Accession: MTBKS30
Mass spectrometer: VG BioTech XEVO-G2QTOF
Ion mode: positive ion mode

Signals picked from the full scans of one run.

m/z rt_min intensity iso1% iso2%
549.218 4.59 2.7e2 29 -
584.230 4.59 1.8e2 - -
184.986 4.59 1.8e2 - -
611.159 4.59 1.7e2 - -
125.059 4.59 1.3e2 - -
574.268 4.59 1.2e2 - -
167.072 4.59 1.7e2 - -
195.138 4.60 1.7e2 - -
277.629 4.61 1.6e2 - -
169.084 4.61 2.8e2 - -
610.312 4.61 2.4e2 - -
186.959 4.61 1.7e2 - -
286.638 4.61 1.5e2 - -
593.281 4.61 1.4e2 - -
155.109 4.61 1.3e2 - -
190.957 4.61 1.2e2 - -
547.194 4.62 1.9e2 - -
423.196 4.62 1.2e2 - -
169.973 4.63 2.0e2 - -
153.125 4.63 1.6e2 - -
423.254 4.64 1.3e2 - -
594.306 4.65 2.3e2 48 -
236.145 4.65 1.9e2 - -
611.160 4.65 1.5e2 - -
175.150 4.65 2.9e2 - -
576.299 4.65 2.1e2 - -
591.261 4.65 1.8e2 - -
244.095 4.65 1.3e2 - -
794.355 4.66 1.7e2 - -
147.930 4.66 1.7e2 - -
576.288 4.66 1.5e2 - -
459.291 4.67 2.2e2 - -
171.996 4.67 1.9e2 - -
163.038 4.67 1.8e2 - -
851.282 4.67 1.2e2 - -
186.955 4.67 3.1e2 - -
175.147 4.67 2.9e2 - -
407.298 4.67 1.3e2 - -
592.288 4.67 2.9e2 - -
158.002 4.67 2.4e2 - -
